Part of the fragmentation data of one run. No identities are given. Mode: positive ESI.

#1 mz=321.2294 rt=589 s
321.2261(100.0);
201.1564(27.2);
135.1134(22.1);
163.1421(21.8);
273.2169(19.2);
146.1046(17.7);
148.1143(16.6);
247.2286(16.3);
175.1064(14.9);
269.2157(13.7);
109.0952(13.2);
119.0788(12.9);
185.1223(12.8);
270.2221(12.0);
265.2362(11.4);
124.9984(11.3);
177.1532(11.1);
121.1024(11.0);
231.1117(10.8);
279.1596(10.8);
131.0298(10.7);
110.9936(10.5);
123.1122(10.4);
173.1254(10.4);
283.1547(10.4);
202.1948(10.3);
191.0442(9.8);
265.1359(9.8)

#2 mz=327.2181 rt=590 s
327.2184(100.0);
121.0958(15.0);
310.2967(11.8);
93.0652(10.8);
109.0982(8.3);
197.0024(8.0);
181.1584(7.3);
100.0766(7.0);
272.2124(6.7);
91.0527(6.5);
113.0173(6.5);
128.0616(6.4);
247.1111(6.4);
303.2895(6.4);
96.0845(6.3);
211.1644(6.1);
107.0853(6.0);
161.1284(6.0);
97.0974(5.9);
82.9820(5.8);
140.1127(5.8);
232.0830(5.8);
177.1622(5.7);
187.1138(5.7);
243.1587(5.7);
267.2308(5.7);
132.9916(5.6);
172.0876(5.6)

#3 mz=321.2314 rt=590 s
321.2298(100.0);
135.0749(17.2);
287.2359(16.9);
107.0838(13.3);
133.0957(12.4);
247.2310(11.8);
149.0925(11.7);
157.0575(11.4);
110.9996(11.2);
205.1845(11.2);
146.0765(10.7);
91.0535(10.2);
305.2427(10.2);
189.1951(10.1);
97.0656(9.9);
249.1851(9.9);
107.0426(9.8);
161.1241(9.8);
171.1171(9.8);
172.1275(9.8);
149.1275(9.6);
150.0235(9.6);
123.1201(9.5);
293.2057(9.5);
139.0706(9.3);
151.9506(9.2);
191.1743(9.2);
259.0583(9.2)

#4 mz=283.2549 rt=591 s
135.1126(100.0);
121.0973(98.3);
149.1285(89.0);
107.0816(86.7);
109.0999(68.5);
93.0671(49.4);
163.1433(48.6);
95.0832(46.0);
139.1062(40.9);
91.0506(40.2);
177.1612(35.1);
219.1089(32.5);
111.0761(31.5);
97.0609(30.2);
136.1174(26.9);
123.1114(26.6);
153.1224(26.6);
143.0799(26.4);
119.0821(24.3);
181.1518(22.7);
112.0815(21.7);
125.0923(20.8);
111.1142(19.9);
150.1339(19.5);
110.1011(18.6);
97.0964(18.1);
191.1719(17.2);
147.1107(17.1)

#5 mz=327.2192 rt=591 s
327.2200(100.0);
131.0819(22.2);
310.3031(18.5);
251.1730(11.1);
227.0872(9.9);
309.1450(8.6);
234.1301(7.5);
210.1873(7.4);
121.1030(6.7);
187.1310(6.6);
247.2404(6.3);
128.1049(6.2);
135.1142(6.2);
311.3137(6.2);
143.0746(6.1);
109.0987(6.1);
123.1128(6.0);
229.2099(6.0);
196.1645(5.9);
95.0841(5.7);
187.0576(5.7);
267.1606(5.7);
219.1131(5.6);
145.1027(5.5);
213.1225(5.5);
220.1127(5.4);
325.2394(5.4);
167.1337(5.2)

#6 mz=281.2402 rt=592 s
149.0192(100.0);
135.1134(16.7);
150.0222(15.1);
107.0824(14.9);
149.1291(12.6);
121.0972(12.4);
121.0261(10.3);
109.0983(8.5);
95.0836(8.0);
139.1075(7.6);
97.0620(7.6);
220.1136(7.2);
93.0673(6.3);
163.1429(6.1);
147.1130(5.6);
111.1130(5.3);
167.1397(4.9);
147.0787(4.7);
177.1568(4.7);
205.1863(4.3);
91.0534(3.9);
219.1154(3.5);
131.0816(3.4);
111.0751(3.3);
105.0683(3.2);
209.1847(3.1);
153.1236(3.1);
161.1306(3.1)

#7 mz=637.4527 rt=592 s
355.2055(100.0);
373.2162(96.2);
343.2136(50.0);
357.2188(49.0);
337.1961(44.4);
339.2103(28.8);
321.2315(23.5);
356.2086(23.3);
374.2163(20.7);
322.2336(16.1);
637.4567(15.5);
635.4395(11.1);
336.1148(8.9);
321.2005(6.9);
341.1926(6.7);
375.2243(6.6);
359.2018(6.4);
337.0947(6.3);
335.1871(6.2);
311.1850(6.1);
340.2231(6.1);
338.1958(5.8);
340.1729(5.5);
323.2452(5.3);
335.2511(5.2);
329.1926(4.8);
347.2368(4.7);
277.2025(4.6)

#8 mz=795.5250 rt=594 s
795.5215(100.0);
495.3136(5.1);
409.2345(4.4);
741.8524(4.4);
494.2179(4.3);
499.2323(4.2);
497.3204(4.0);
478.4071(3.9);
367.2556(3.4);
228.9974(3.3);
284.1149(3.3);
419.2961(3.2);
559.3351(3.2);
447.0692(3.2);
690.6104(3.2);
316.1546(3.1);
388.8896(3.1);
156.0212(3.0);
371.1935(3.0);
660.2926(3.0);
339.2158(3.0);
286.1476(2.9);
363.2238(2.9);
445.2344(2.9);
506.2658(2.9);
341.1919(2.8);
684.5225(2.8);
417.1498(2.8)

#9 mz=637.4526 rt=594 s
355.2062(100.0);
373.2159(92.7);
337.1987(37.5);
343.2127(30.0);
321.2302(26.6);
374.2186(22.3);
356.2117(21.9);
339.2095(20.9);
635.4434(15.4);
357.2187(13.4);
637.4548(12.1);
322.2396(9.3);
311.1813(9.3);
375.2267(9.1);
335.1146(8.4);
338.2002(8.1);
321.2860(6.4);
287.2305(6.0);
358.2287(5.7);
331.6943(5.3);
340.2150(5.3);
339.2476(5.2);
327.2227(5.0);
373.1796(4.9);
347.2521(4.8);
324.2583(4.7);
336.1986(4.6);
548.3560(4.6)

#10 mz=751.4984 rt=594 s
751.4976(100.0);
321.2293(9.7);
373.2216(9.2);
350.2552(4.9);
451.3307(4.1);
371.1739(3.9);
343.2180(3.5);
355.1594(3.2);
355.3055(3.1);
394.0535(3.1);
102.8929(3.1);
355.2054(3.1);
452.2229(3.0);
320.2251(2.9);
251.1323(2.8);
373.0570(2.8);
315.1760(2.8);
382.6586(2.7);
451.2721(2.7);
254.0197(2.6);
283.1251(2.6);
428.7100(2.6);
454.1410(2.6);
120.0754(2.6);
169.0183(2.5);
446.3087(2.5);
253.1524(2.5);
450.1446(2.4)

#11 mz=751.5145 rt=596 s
751.5151(100.0);
321.2382(17.3);
355.2129(7.3);
350.2600(5.6);
323.2539(5.3);
349.2728(4.3);
324.2531(4.2);
530.3093(4.0);
345.3203(3.8);
451.2409(3.8);
110.0704(3.7);
749.3263(3.7);
137.0818(3.5);
455.2412(3.3);
469.2819(3.3);
411.1959(3.2);
420.1277(3.2);
439.5204(3.2);
469.1713(3.2);
191.1133(3.1);
213.0207(3.1);
351.1476(3.1);
149.0891(3.1);
374.2331(3.0);
195.0770(3.0);
255.0876(3.0);
450.2914(3.0);
131.0452(2.9)

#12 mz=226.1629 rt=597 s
120.0829(100.0);
184.1152(83.0);
226.1637(82.5);
106.0664(31.6);
183.1076(31.1);
107.0754(24.1);
134.1007(22.1);
182.0987(17.4);
135.1051(12.9);
150.1331(12.4);
91.0563(10.7);
132.9735(10.4);
179.0127(9.7);
109.1040(9.4);
169.0930(9.4);
149.1206(9.3);
97.0674(9.1);
121.0898(8.9);
153.0750(8.9);
162.1403(8.7);
167.9981(8.7);
148.1111(8.6);
131.0505(8.5);
173.0342(8.5);
158.0733(8.4);
208.1879(8.4);
143.9627(8.2);
171.0891(8.2)

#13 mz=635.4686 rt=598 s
355.2226(100.0);
337.2111(52.9);
321.2458(52.8);
373.2334(52.1);
322.2525(20.1);
635.4678(19.0);
356.2244(17.1);
374.2376(15.3);
338.2141(13.5);
335.1329(13.0);
327.2341(7.7);
350.2741(6.9);
336.1357(6.2);
371.1912(5.9);
291.2393(5.7);
335.2145(5.6);
339.2003(5.6);
333.2501(5.3);
334.2373(5.2);
349.2887(5.2);
335.2606(5.0);
339.2332(4.9);
328.2408(4.8);
355.3442(4.2);
564.1379(4.1);
132.0927(3.7);
313.0628(3.7);
317.1205(3.6)

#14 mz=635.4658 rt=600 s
355.2215(100.0);
337.2089(44.8);
373.2326(43.1);
321.2451(43.0);
635.4659(39.6);
356.2251(22.3);
322.2476(19.1);
311.2564(12.3);
374.2371(10.9);
339.2177(8.3);
335.2021(8.1);
367.1948(7.9);
343.2241(7.8);
338.2148(7.7);
327.2328(6.7);
335.1326(6.7);
336.1356(6.6);
189.9401(6.3);
331.2631(6.2);
357.2326(6.2);
370.2063(6.2);
341.2130(5.9);
249.9787(5.5);
328.2393(5.5);
350.2716(5.5);
335.2617(5.4);
345.2498(5.4);
353.1838(5.3)

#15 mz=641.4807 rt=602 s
343.2256(100.0);
321.2436(29.8);
344.2281(18.6);
355.2173(14.3);
341.2078(13.2);
345.2374(10.7);
373.2287(8.4);
359.2087(7.4);
338.2105(6.9);
337.2120(6.2);
344.2848(5.6);
120.0821(5.4);
341.2356(5.4);
371.2056(5.1);
356.2259(5.1);
341.1787(4.5);
639.4349(4.3);
350.2653(4.3);
222.2018(4.1);
342.2113(3.8);
356.1713(3.8);
187.0301(3.6);
363.3000(3.4);
342.8553(3.4);
468.1717(3.4);
289.1983(3.3);
357.1797(3.2);
357.2179(3.2)

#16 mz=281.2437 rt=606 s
149.0213(100.0);
150.0248(18.0);
121.0260(14.7);
122.0321(9.1);
95.0845(6.9);
109.0988(6.7);
107.0852(5.7);
159.1138(5.0);
235.2418(4.9);
121.0992(4.8);
185.1302(4.8);
111.0802(4.6);
189.1626(4.6);
123.1161(4.5);
151.0264(4.4);
181.1009(4.2);
105.0656(4.2);
133.0997(4.1);
134.1064(4.1);
208.1785(3.3);
119.0794(3.3);
210.1863(3.2);
112.0792(2.8);
116.0640(2.7);
196.2041(2.7);
97.0026(2.7);
111.1178(2.7);
220.2067(2.7)

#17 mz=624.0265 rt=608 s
622.0236(100.0);
540.0002(12.0);
477.9828(5.0);
558.0103(3.7);
393.9659(3.5);
475.9881(2.9);
455.9818(2.7);
624.0268(2.4)

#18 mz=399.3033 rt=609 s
399.3033(100.0);
115.9620(16.7);
170.9927(15.4);
133.9682(15.3);
311.2901(13.8);
311.9450(11.9);
373.9603(9.9);
117.9562(9.8);
397.2214(9.4);
246.9183(8.8);
331.9410(8.6);
265.9312(8.5);
160.9903(8.3);
356.2118(7.8);
299.2731(7.5);
116.9699(7.2);
281.1853(7.2);
355.9496(7.2);
98.9762(7.0);
131.0054(7.0);
131.0873(7.0);
355.2586(7.0);
309.9546(6.9);
343.2155(6.9);
150.0237(6.8);
185.9672(6.8);
228.9822(6.8);
264.9637(6.8)

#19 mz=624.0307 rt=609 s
622.0287(100.0);
540.0042(12.1);
477.9870(5.3);
558.0141(4.0);
475.9915(3.4);
393.9690(2.9);
455.9849(2.7);
331.9528(2.1);
413.9756(2.1)

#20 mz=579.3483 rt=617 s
579.3472(100.0);
301.1409(39.3);
140.0439(9.0);
337.2027(8.3);
325.2082(8.2);
303.2245(7.5);
184.1080(7.3);
321.2367(6.4);
301.1797(6.0);
311.2556(5.6);
533.3344(5.5);
305.2716(5.4);
307.2635(5.2);
337.2264(5.0);
191.1049(4.7);
322.2542(4.7);
290.2052(4.5);
551.3832(4.5);
355.1293(4.3);
502.0942(4.3);
101.0663(4.3);
267.2714(4.2);
202.0087(4.0);
326.2149(4.0);
347.2660(3.9);
161.8380(3.8);
195.1657(3.8);
291.2185(3.7)

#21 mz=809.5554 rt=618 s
809.5569(100.0);
343.2216(4.9);
806.6010(3.8);
203.0213(3.7);
299.1689(3.7);
387.2020(3.5);
156.0790(3.4);
150.9783(3.3);
183.1517(3.2);
724.3384(3.2);
619.6201(3.1);
317.1833(3.1);
322.2410(3.1);
350.2725(3.1);
136.0765(3.0);
202.0058(3.0);
527.3056(2.9);
451.0294(2.9);
120.0801(2.8);
187.1031(2.8);
314.1743(2.8);
398.1561(2.8);
776.0696(2.8);
129.1045(2.8);
313.1674(2.8);
392.1658(2.8);
714.9746(2.8);
497.2818(2.7)

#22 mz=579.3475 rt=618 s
579.3478(100.0);
301.1380(39.9);
311.2471(13.5);
302.1412(9.6);
267.1643(8.2);
295.1949(7.5);
309.2024(7.3);
291.2345(7.2);
311.1985(7.0);
325.2054(6.4);
278.2487(6.2);
312.2650(6.2);
358.0464(6.1);
323.2909(5.9);
323.2552(5.7);
335.2563(5.5);
577.7167(5.4);
511.1990(5.3);
111.0450(5.2);
221.2538(5.2);
498.2220(5.2);
304.2285(5.1);
353.2346(5.1);
519.2935(5.1);
376.0461(5.0);
453.2171(5.0);
254.0312(4.9);
285.1659(4.9)

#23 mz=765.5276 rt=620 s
765.5306(100.0);
303.1814(17.6);
285.1744(12.3);
267.1606(8.7);
495.3707(7.7);
304.1853(5.8);
321.2365(3.5);
321.1947(2.9);
496.3708(2.9);
133.0872(2.4);
467.1792(2.4);
268.1728(2.2);
343.2180(2.2);
514.4218(2.2);
226.0068(1.8);
306.2874(1.8);
548.3251(1.7);
90.9837(1.7);
281.0508(1.7);
437.2702(1.7);
539.3877(1.7);
478.7733(1.7);
513.3786(1.7);
157.0589(1.6);
322.2373(1.6);
370.1790(1.6);
120.0539(1.6);
177.1277(1.6)

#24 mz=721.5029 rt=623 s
721.5035(100.0);
303.1825(8.4);
267.1603(4.5);
285.1693(3.3);
495.3716(2.7);
718.5695(2.1);
469.1662(1.8);
711.0093(1.7);
357.2438(1.7);
719.1846(1.7);
179.1174(1.6);
285.2033(1.5);
302.6790(1.5);
254.1990(1.5);
321.2387(1.4);
483.3903(1.4);
193.1574(1.4);
282.7662(1.4);
243.1006(1.3);
169.8988(1.3);
351.2462(1.3);
381.1900(1.3);
201.0491(1.3);
441.3008(1.3);
535.4062(1.3);
580.6392(1.3);
341.2427(1.3);
209.0068(1.3)

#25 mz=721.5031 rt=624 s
721.5021(100.0);
303.1828(12.0);
285.1707(6.0);
267.1610(5.9);
705.0062(3.0);
177.1131(2.8);
451.2375(2.5);
423.2353(2.4);
424.2580(2.4);
457.2303(2.3);
321.1911(2.2);
435.1673(2.1);
701.5218(2.1);
376.1461(2.1);
357.2317(2.0);
425.2641(2.0);
404.1996(2.0);
133.0879(2.0);
136.0827(1.9);
257.0944(1.9);
363.3421(1.9);
393.2686(1.8);
441.3086(1.8);
267.1931(1.7);
314.1985(1.7);
497.9555(1.7);
163.0691(1.7);
349.2203(1.7)

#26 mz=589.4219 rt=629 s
589.4221(100.0);
304.2577(26.2);
305.2593(21.5);
301.1403(5.5);
321.2718(5.5);
306.2568(4.6);
307.2568(4.4);
311.2538(4.4);
285.1697(3.8);
307.2162(3.5);
303.2240(3.0);
321.2371(2.9);
264.2613(2.9);
302.1428(2.7);
549.4336(2.7);
319.2221(2.2);
393.4123(2.2);
123.1239(2.1);
584.0323(2.1);
309.2194(2.1);
129.9725(2.1);
451.6897(2.1);
177.1347(2.0);
403.1271(2.0);
438.7883(2.0);
186.7867(2.0);
586.4270(2.0);
282.1327(2.0)

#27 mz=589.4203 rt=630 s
589.4222(100.0);
305.2543(20.7);
304.2589(20.3);
307.2188(5.8);
306.2518(5.2);
317.2416(4.5);
309.1979(4.1);
303.1888(4.0);
166.1527(4.0);
285.1671(4.0);
152.1423(3.7);
548.4260(3.7);
337.2007(3.5);
301.1422(3.4);
587.3199(3.4);
549.4261(3.4);
350.7579(3.3);
558.0092(3.0);
307.2659(2.9);
311.1883(2.9);
308.2221(2.9);
311.2507(2.7);
424.0411(2.7);
321.2735(2.6);
227.9851(2.6);
310.6801(2.6);
265.2813(2.5);
300.1488(2.5)

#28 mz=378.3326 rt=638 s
378.3346(100.0);
251.0398(13.5);
149.0268(10.7);
150.9661(9.6);
213.0815(9.0);
313.2015(9.0);
161.0095(8.9);
332.2105(8.6);
355.2074(8.6);
75.9011(8.5);
226.8953(8.4);
124.0373(8.2);
227.1828(8.2);
293.1736(8.2);
324.0777(8.1);
169.0269(8.0);
333.1871(8.0);
265.9665(7.9);
139.1116(7.7);
225.0427(7.7);
335.1565(7.7);
337.2173(7.7);
241.0597(7.6);
332.1828(7.6);
143.0877(7.5);
163.0362(7.5);
285.2151(7.5);
338.8713(7.5)

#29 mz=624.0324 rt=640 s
622.0283(100.0);
540.0040(11.3);
477.9874(4.8);
558.0140(3.7);
393.9687(3.1);
475.9908(3.0);
455.9857(2.3);
624.0316(2.2)

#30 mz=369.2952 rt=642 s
369.2954(100.0);
339.2192(7.4);
107.0854(6.0);
317.1935(5.9);
327.2257(5.2);
324.3245(5.1);
170.9957(4.7);
321.2074(4.6);
149.0316(4.3);
351.2238(4.3);
335.1636(4.1);
105.0678(4.0);
244.9296(4.0);
147.0306(3.8);
353.9597(3.8);
106.0849(3.8);
178.1265(3.8);
195.1766(3.8);
340.2429(3.8);
255.1324(3.7);
269.1430(3.7);
323.2479(3.7);
174.8336(3.7);
301.9325(3.7);
181.0460(3.6);
118.0887(3.4);
303.1949(3.4);
134.0590(3.3)

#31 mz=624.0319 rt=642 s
622.0281(100.0);
540.0036(11.5);
477.9870(4.1);
558.0140(3.9);
393.9682(3.0);
475.9911(2.5);
455.9848(2.1)

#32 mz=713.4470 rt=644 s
339.1806(100.0);
355.1914(56.9);
357.1915(49.1);
337.1759(39.9);
341.1784(32.1);
340.1823(29.7);
336.1814(28.5);
351.2483(26.8);
354.1917(24.0);
185.0087(19.5);
189.0033(16.3);
199.0257(12.3);
271.1024(12.1);
187.0044(11.8);
184.9834(11.5);
338.1796(11.4);
359.1907(11.0);
200.9941(10.8);
195.0664(10.0);
213.0414(9.3);
227.0539(9.3);
243.0703(8.8);
305.2412(8.7);
401.2188(8.4);
352.2474(8.3);
198.9982(8.3);
711.4260(8.2);
259.0827(8.1)

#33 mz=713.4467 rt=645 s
339.1805(100.0);
341.1760(49.8);
355.1908(40.9);
340.1824(30.0);
357.1910(29.9);
336.1815(25.8);
337.1739(25.7);
199.0238(24.1);
351.2490(22.3);
354.1929(16.5);
170.9926(13.4);
358.1921(13.4);
227.0577(13.4);
213.0412(12.9);
185.0098(12.1);
359.1895(11.8);
356.1931(10.6);
187.0033(10.3);
401.2125(10.3);
223.0975(9.9);
189.0040(9.8);
129.1022(9.7);
197.0557(9.7);
199.0009(8.2);
269.1026(8.1);
201.0193(7.8);
229.0481(7.3);
399.2169(7.3)

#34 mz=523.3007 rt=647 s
270.1574(100.0);
255.1349(25.6);
219.0607(22.3);
271.1620(21.2);
523.2985(12.8);
321.2088(5.5);
339.2178(5.4);
288.1730(4.5);
220.0663(3.8);
283.1633(3.6);
228.1063(3.2);
256.1365(3.0);
272.1662(2.9);
351.2539(2.7);
336.1834(2.7);
468.2436(2.6);
358.2413(2.3);
185.0531(2.3);
319.1014(2.3);
521.2884(2.2);
265.2246(2.1);
313.1339(2.1);
322.2177(2.0);
155.0451(2.0);
436.1093(2.0)

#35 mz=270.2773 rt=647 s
270.2779(100.0);
163.1107(14.3);
201.1634(13.5);
217.1585(12.1);
116.1086(11.8);
97.0653(10.2);
231.1747(9.7);
147.1161(8.4);
175.1526(7.9);
159.1172(7.8);
133.1029(7.0);
145.0967(6.5);
258.1990(6.5);
171.1172(6.5);
213.1568(6.4);
107.0872(6.3);
153.0025(6.3);
215.1440(6.2);
151.1469(6.1);
102.0921(5.8);
161.0948(5.8);
157.0983(5.7);
142.0773(5.5);
252.2651(5.4);
105.0707(5.2);
129.0681(5.1);
229.2126(5.0);
203.1409(5.0)

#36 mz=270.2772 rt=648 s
270.2786(100.0);
215.1419(9.4);
157.1024(8.7);
258.1932(8.6);
163.1089(7.8);
189.1633(7.7);
102.0913(7.1);
111.0797(7.1);
116.1057(7.1);
201.1642(7.0);
145.1006(6.9);
231.1730(6.7);
159.1175(6.7);
230.1642(6.7);
97.0649(6.5);
121.0982(6.2);
119.0838(6.1);
142.0765(6.0);
211.1071(5.3);
215.1741(5.3);
240.1592(5.2);
199.1422(4.9);
105.0671(4.6);
161.1315(4.5);
149.1714(4.4);
179.1361(4.4);
117.9592(4.2);
217.1606(4.2)

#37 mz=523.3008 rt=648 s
270.1571(100.0);
255.1339(31.1);
219.0622(28.6);
271.1608(21.7);
523.3026(13.1);
256.1354(8.4);
220.0652(6.3);
321.2075(4.6);
227.1031(4.3);
479.3012(3.8);
263.0633(3.7);
270.1980(3.7);
351.2431(3.3);
348.1996(3.2);
268.7975(3.0);
219.0959(2.8);
252.9521(2.8);
283.1673(2.8);
437.1158(2.7);
256.0406(2.7);
284.1837(2.7);
97.9926(2.6);
190.9976(2.6);
93.0717(2.6);
177.0299(2.6);
188.1077(2.6);
468.2439(2.6);
214.1156(2.5)

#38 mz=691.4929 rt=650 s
691.4943(100.0);
361.2660(2.9);
363.2839(2.9);
385.2553(2.7);
351.2467(1.9);
397.2323(1.9);
327.2244(1.8);
352.2498(1.8);
339.2185(1.6);
362.2782(1.5);
321.2102(1.5);
453.2989(1.4);
125.0288(1.3);
235.0697(1.3);
330.2318(1.3);
393.2983(1.3);
357.0946(1.3);
159.1133(1.2);
381.2039(1.2);
509.6583(1.2);
385.2121(1.2);
388.2390(1.2);
477.9733(1.2);
289.1899(1.2);
640.0122(1.2);
382.2891(1.2);
410.1922(1.2);
373.2273(1.1)

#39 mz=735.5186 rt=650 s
735.5189(100.0);
350.2649(4.9);
468.7013(4.6);
378.3120(4.1);
405.2943(4.0);
733.5382(4.0);
428.2248(4.0);
185.0450(3.9);
193.0911(3.9);
325.1663(3.9);
407.2265(3.8);
433.2670(3.6);
371.2471(3.6);
653.2503(3.5);
221.1342(3.5);
409.2813(3.5);
592.3030(3.5);
311.2566(3.4);
423.2553(3.4);
467.2952(3.4);
154.0640(3.3);
347.1321(3.3);
351.2484(3.3);
377.1334(3.3);
407.3499(3.3);
506.2759(3.3);
632.2264(3.3);
211.0839(3.3)

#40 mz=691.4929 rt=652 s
691.4930(100.0);
361.2740(3.8);
373.2372(2.9);
351.2473(2.4);
327.2279(2.3);
363.2841(2.1);
689.8217(1.8);
389.2601(1.8);
416.2654(1.8);
385.2318(1.7);
391.2844(1.7);
130.0888(1.7);
365.2589(1.7);
323.1943(1.7);
325.2661(1.7);
615.7911(1.7);
102.9494(1.6);
163.1504(1.6);
419.2557(1.6);
360.2229(1.6);
385.2575(1.6);
365.1897(1.5);
452.3050(1.5);
255.2110(1.5);
359.1447(1.5);
389.2934(1.5);
515.7706(1.5);
585.1024(1.5)

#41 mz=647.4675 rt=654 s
647.4660(100.0);
319.2559(2.6);
351.2487(2.6);
339.2198(2.3);
349.2701(1.7);
644.0068(1.4);
361.2664(1.3);
325.2438(1.3);
645.0447(1.3);
371.2162(1.2);
645.4379(1.2);
367.8117(1.1);
329.1969(1.1);
347.2585(1.1);
383.2148(1.1);
427.3286(1.1);
301.1403(1.0);
343.2552(1.0);
359.1825(1.0);
403.2451(1.0);
156.9668(1.0);
320.2701(1.0);
338.1105(1.0);
455.0656(1.0);
619.9020(1.0);
233.7581(1.0);
368.9257(1.0);
193.1961(1.0)

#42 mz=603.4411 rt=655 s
603.4419(100.0);
301.1388(5.2);
325.2324(2.9);
327.2257(2.6);
302.1424(1.8);
321.2345(1.4);
325.2707(1.4);
319.2562(1.2);
335.2920(1.1);
329.2262(1.0);
331.2589(1.0);
451.6796(0.9);
236.0919(0.9);
309.9605(0.9);
341.6616(0.9);
447.3009(0.9);
251.0397(0.9);
291.2353(0.9);
207.1145(0.8);
380.9789(0.8);
563.2410(0.8);
157.9670(0.8);
594.4288(0.8);
362.8119(0.8);
295.0231(0.8);
402.2239(0.8);
301.2127(0.8);
223.0313(0.8)

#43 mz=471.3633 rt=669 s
471.3631(100.0);
469.3107(16.5);
279.8559(2.3);
399.2795(1.7);
156.9795(1.6);
333.2017(1.6);
175.0178(1.5);
149.1327(1.5);
425.7811(1.5);
335.1602(1.5);
210.1581(1.4);
377.1533(1.4);
263.1440(1.4);
306.2517(1.4);
177.1279(1.4);
387.2256(1.4);
363.1605(1.3);
457.8262(1.3);
218.8860(1.3);
427.1686(1.3);
417.1990(1.3);
302.1400(1.3);
206.0318(1.2);
259.1161(1.2);
267.0634(1.2);
119.0845(1.2);
417.2559(1.2);
451.2019(1.2)

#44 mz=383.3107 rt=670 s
383.3119(100.0);
137.0079(12.4);
331.2153(11.8);
121.0137(10.5);
313.1957(9.6);
187.0270(9.2);
211.1014(9.2);
171.1319(8.7);
345.2683(8.5);
173.0171(8.4);
155.0220(8.3);
118.9987(8.1);
241.0689(8.0);
249.7157(8.0);
136.0573(7.9);
324.3963(7.6);
340.2707(7.5);
271.2343(7.4);
333.9568(7.4);
285.1279(7.3);
138.0983(7.2);
153.1231(7.2);
169.0191(7.2);
210.1465(7.0);
311.1938(7.0);
311.2463(7.0);
127.0372(6.9);
205.0828(6.9)

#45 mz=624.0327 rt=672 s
622.0286(100.0);
540.0043(11.8);
477.9876(4.9);
558.0159(3.5);
393.9693(3.0);
475.9909(2.9);
455.9855(2.4);
624.0316(2.1)

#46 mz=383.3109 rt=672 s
383.3109(100.0);
331.2161(17.6);
153.0052(15.7);
295.1872(13.9);
189.8731(12.7);
381.2393(12.0);
313.1993(11.4);
137.0073(11.3);
353.9503(10.3);
142.8999(8.7);
341.2320(8.7);
116.1056(8.4);
157.9996(8.4);
114.0925(8.1);
192.9118(8.1);
147.0741(7.8);
181.0274(7.8);
250.1337(7.8);
121.0123(7.7);
101.0763(7.6);
231.9050(7.6);
302.9006(7.6);
198.0728(7.5);
167.9947(7.4);
224.9652(7.4);
247.1091(7.4);
98.0595(7.2);
122.9968(7.2)

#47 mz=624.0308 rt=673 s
622.0281(100.0);
540.0045(11.9);
477.9868(5.5);
393.9688(3.6);
558.0142(3.5);
475.9926(3.1);
455.9850(2.6);
624.0312(2.3);
413.9741(2.0)

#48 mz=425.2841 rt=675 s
425.2843(100.0);
381.2380(5.9);
313.2027(5.4);
301.1410(5.0);
271.1693(4.5);
295.1913(4.2);
331.2118(3.9);
314.2037(3.0);
155.0671(2.3);
296.1937(2.1);
332.2068(2.1);
272.1708(2.0);
189.0174(2.0);
382.2534(1.9);
310.1617(1.8);
149.1348(1.8);
366.2176(1.8);
389.2379(1.8);
133.0844(1.5);
163.0029(1.5);
211.0663(1.5);
375.3301(1.5);
385.2529(1.4);
249.2599(1.4);
318.3734(1.4);
127.0751(1.4);
135.1223(1.4);
347.6577(1.4)

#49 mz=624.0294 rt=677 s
622.0280(100.0);
540.0026(21.3);
477.9858(8.0);
558.0120(6.1);
393.9671(4.9);
475.9900(4.6);
455.9840(3.8);
624.0291(3.8);
413.9732(2.7);
541.0047(2.7);
331.9511(2.6);
415.9683(2.6)

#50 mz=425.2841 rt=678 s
425.2842(100.0);
331.2126(20.5);
381.2383(18.3);
313.2031(12.5);
295.1917(10.7);
332.2156(7.8);
271.1679(7.2);
382.2398(5.9);
185.0075(4.8);
272.1689(4.8);
324.3234(4.8);
130.9295(3.9);
314.2027(3.8);
157.1505(3.6);
337.1670(3.5);
98.1064(3.3);
253.0996(3.3);
310.1673(3.3);
335.2389(3.2);
338.2226(3.2);
401.2344(3.0);
266.0887(2.9);
317.1432(2.9);
258.8303(2.9);
281.2798(2.8);
105.0715(2.8);
297.1393(2.8);
139.0759(2.7)

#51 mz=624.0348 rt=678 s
622.0328(100.0);
540.0067(21.3);
477.9893(8.6);
558.0167(7.2);
393.9704(5.1);
455.9872(4.7);
475.9937(4.6);
624.0347(3.5);
415.9724(3.4);
413.9767(3.3);
331.9536(3.2);
541.0089(2.3);
351.9601(2.0)

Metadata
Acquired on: maXis
Method: aqueous extract, maXis
Run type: blank
Dataset: Human dataset
